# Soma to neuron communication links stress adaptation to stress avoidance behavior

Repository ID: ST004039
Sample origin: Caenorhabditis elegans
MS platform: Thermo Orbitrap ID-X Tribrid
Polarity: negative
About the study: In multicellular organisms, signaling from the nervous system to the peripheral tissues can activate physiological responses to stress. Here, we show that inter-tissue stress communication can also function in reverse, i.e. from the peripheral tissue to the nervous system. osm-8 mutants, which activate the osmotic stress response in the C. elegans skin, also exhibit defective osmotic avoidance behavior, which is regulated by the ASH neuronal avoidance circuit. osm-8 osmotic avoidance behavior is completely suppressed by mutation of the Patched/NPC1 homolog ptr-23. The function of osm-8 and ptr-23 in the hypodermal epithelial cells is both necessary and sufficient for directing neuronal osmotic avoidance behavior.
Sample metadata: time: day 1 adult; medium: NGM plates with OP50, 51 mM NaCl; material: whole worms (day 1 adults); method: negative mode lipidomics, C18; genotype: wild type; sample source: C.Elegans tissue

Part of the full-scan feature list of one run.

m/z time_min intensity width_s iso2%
860.4907 3.92 1.7e5 38 -
501.1286 3.92 1.7e5 17 -
337.2747 3.92 1.7e5 9 -
451.3790 3.92 1.5e5 52 -
520.3040 3.92 1.5e5 12 -
674.4030 3.92 1.1e5 12 -
974.5598 3.92 9.6e4 29 -
535.4364 3.92 8.2e4 29 -
527.3588 3.92 7.4e4 6 -
445.2954 3.92 7.3e4 9 -
609.4734 3.92 7.2e4 59 -
904.5538 3.92 6.4e4 11 -
383.2435 3.92 6.0e4 26 -
611.4888 3.92 5.9e4 42 -
852.5020 3.92 5.8e4 17 -
485.2389 3.92 5.6e4 14 -
521.2600 3.92 5.2e4 27 -
430.3169 3.95 1.5e5 6 -
858.4756 3.95 1.5e5 24 -
914.5392 3.95 1.4e5 61 -
539.4314 3.95 1.3e5 65 -
916.5551 3.95 1.1e5 11 -
467.2386 3.95 9.9e4 11 -
744.4452 3.95 9.0e4 11 -
892.4812 3.95 8.3e4 24 -
532.2130 3.95 7.9e4 11 -
429.2856 3.95 7.0e4 20 -
625.4680 3.95 6.9e4 58 -
569.4784 3.95 6.2e4 21 -
403.2698 3.95 5.9e4 17 -
326.2781 3.95 5.9e4 20 -
529.2651 3.95 5.9e4 24 -
309.2799 3.95 5.2e4 12 -
341.3058 3.97 1.3e5 24 -
457.2074 3.97 8.3e4 9 -
394.3323 3.97 7.7e4 6 -
465.3946 3.97 7.0e4 32 -
339.1445 3.97 6.6e4 20 -
469.3168 3.97 6.6e4 20 -
890.5396 3.97 6.0e4 14 -
623.4890 3.97 5.4e4 23 -
461.3116 4.00 2.9e5 9 -
491.3376 4.00 2.5e5 6 -
463.3274 4.00 2.0e5 6 -
313.0783 4.00 1.9e5 8 -
630.3774 4.00 1.8e5 12 -
876.4852 4.00 8.8e4 15 -
913.5626 4.00 7.7e4 47 -
565.4471 4.00 7.3e4 52 -
593.4785 4.00 6.0e4 24 -
862.5059 4.00 5.7e4 35 -
305.1241 4.00 5.4e4 17 -
509.2604 4.00 5.1e4 9 -
506.3249 4.02 5.2e5 6 -
335.2203 4.02 3.1e5 8 -
522.3195 4.02 3.0e5 6 -
561.0955 4.02 1.1e5 8 -
788.4711 4.02 7.2e4 14 -
872.5285 4.02 6.8e4 29 -
432.2317 4.02 5.5e4 12 -
608.3931 4.05 3.4e5 8 -
910.5438 4.05 1.7e5 26 -
411.2901 4.05 1.1e5 6 -
915.5427 4.05 6.7e4 50 -
564.3308 4.05 6.5e4 6 -
376.1842 4.08 5.4e5 12 19
435.1513 4.08 2.2e5 9 -
784.4764 4.08 1.9e5 11 -
359.1531 4.08 1.6e5 9 -
259.2429 4.08 1.6e5 11 -
844.4972 4.08 1.5e5 30 -
666.3983 4.08 1.3e5 6 -
842.4810 4.08 1.1e5 49 -
679.4245 4.08 1.0e5 8 -
808.4762 4.08 9.4e4 38 -
878.5186 4.08 8.0e4 12 -
660.3877 4.08 7.4e4 11 -
772.4762 4.08 6.8e4 56 -
456.3774 4.08 6.1e4 15 -
397.2592 4.08 5.6e4 15 -
455.3011 4.08 5.4e4 8 -
889.5267 4.08 5.4e4 18 -
452.3144 4.10 4.8e5 6 -
477.3219 4.10 2.2e5 8 -
402.3221 4.10 1.8e5 6 -
429.3217 4.10 1.5e5 9 -
395.3527 4.10 1.4e5 59 -
583.1890 4.10 9.1e4 23 -
634.3721 4.10 7.3e4 20 -
734.4610 4.10 7.1e4 12 -
541.3743 4.10 7.0e4 14 -
537.4522 4.10 7.0e4 56 -
501.2338 4.10 5.9e4 11 -
501.3063 4.10 5.1e4 8 -
562.3125 4.13 2.7e5 6 -
800.4709 4.13 8.5e4 49 -
523.4364 4.13 8.0e4 50 -
457.2955 4.13 6.9e4 11 -
495.4416 4.13 5.8e4 21 -
418.2161 4.13 5.6e4 9 -
383.2070 4.13 5.6e4 33 -
569.3693 4.13 5.6e4 12 -
390.3123 4.13 5.2e4 23 -
758.4604 4.15 1.2e5 24 -
861.4949 4.15 7.8e4 38 -
559.3497 4.15 7.8e4 20 -
418.3170 4.15 7.5e4 8 -
578.3458 4.15 6.9e4 6 -
506.3249 4.18 4.7e5 6 -
898.5219 4.18 1.7e5 6 -
900.5381 4.18 1.6e5 11 60
826.4868 4.18 1.6e5 41 -
587.1475 4.18 9.0e4 15 -
656.3927 4.18 9.0e4 17 -
597.4736 4.18 6.5e4 15 -
473.2745 4.18 5.6e4 14 -
790.4868 4.18 5.5e4 36 -
372.3116 4.20 3.7e5 6 -
323.2202 4.20 2.8e5 9 -
569.1368 4.20 2.7e5 17 -
329.2485 4.20 2.7e5 6 -
481.4259 4.20 1.2e5 53 -
643.1554 4.20 8.7e4 30 -
487.2910 4.20 7.8e4 46 -
459.3142 4.20 7.2e4 6 -
545.3693 4.20 6.4e4 12 -
505.2286 4.20 6.0e4 15 -
330.1638 4.20 5.1e4 14 -
559.4730 4.23 3.3e5 6 -
476.3144 4.23 1.8e5 9 -
443.2385 4.23 1.8e5 6 -
635.5253 4.23 1.7e5 9 -
929.5579 4.23 1.7e5 44 -
511.4365 4.23 1.0e5 67 -
508.2131 4.23 1.0e5 6 -
443.2648 4.23 9.3e4 68 -
770.4604 4.23 7.2e4 8 -
347.2072 4.23 6.5e4 32 -
375.2386 4.23 6.4e4 23 -
427.2335 4.23 6.1e4 38 -
838.5014 4.23 5.4e4 11 -
293.0700 4.25 2.5e5 8 -
509.4207 4.25 1.7e5 56 -
609.5097 4.25 1.5e5 8 -
618.3773 4.25 8.2e4 11 -
465.1983 4.28 3.1e5 8 -
398.2333 4.28 1.4e5 8 -
604.3616 4.28 1.3e5 9 -
630.3774 4.28 7.0e4 12 -
419.2647 4.28 6.5e4 55 -
776.4710 4.28 6.5e4 9 -
355.3215 4.30 1.3e5 32 -
892.5330 4.33 2.1e5 20 -
620.3564 4.33 8.6e4 11 -
491.2857 4.33 6.1e4 18 -
393.2126 4.33 5.8e4 14 -
797.4800 4.33 5.5e4 12 -
382.3323 4.35 4.2e5 8 -
606.3774 4.35 2.3e5 6 -
421.3438 4.35 1.8e5 6 -
499.4001 4.35 1.8e5 8 -
802.4866 4.35 8.4e4 61 -
650.4034 4.35 7.9e4 9 -
611.5252 4.35 6.6e4 11 -
297.2070 4.35 5.9e4 27 -
706.4292 4.35 5.7e4 17 -
338.2394 4.35 5.3e4 17 -
396.3479 4.38 9.8e4 17 -
854.5176 4.38 8.2e4 33 -
479.4102 4.38 7.8e4 52 -
288.9980 4.38 7.1e4 56 -
898.5440 4.38 7.0e4 47 -
902.5560 4.38 6.4e4 12 -
796.4760 4.40 1.2e5 30 -
359.1533 4.43 3.0e5 8 -
596.3928 4.43 1.5e5 6 -
584.2202 4.43 8.2e4 6 -
670.4083 4.43 7.8e4 11 -
521.2241 4.43 5.8e4 12 -
345.1187 4.43 5.4e4 21 -
829.5055 4.46 8.3e4 46 -
409.3683 4.46 8.1e4 56 -
904.5553 4.46 6.0e4 30 -
811.4950 4.46 5.7e4 15 -
918.5486 4.48 3.6e5 20 -
546.3174 4.48 3.1e5 8 -
432.3328 4.48 3.0e5 8 -
305.2578 4.48 1.9e5 6 -
305.2322 4.48 9.7e4 6 -
880.5332 4.48 8.5e4 35 -
618.3771 4.48 6.1e4 8 -
924.5594 4.48 6.0e4 11 -
658.4087 4.48 5.4e4 6 -
894.5489 4.51 4.3e5 14 -
644.3930 4.51 1.7e5 8 -
493.2476 4.51 1.4e5 6 -
534.2287 4.51 8.7e4 6 -
383.2436 4.51 7.8e4 27 -
824.5073 4.51 7.7e4 12 -
914.5731 4.51 7.4e4 12 -
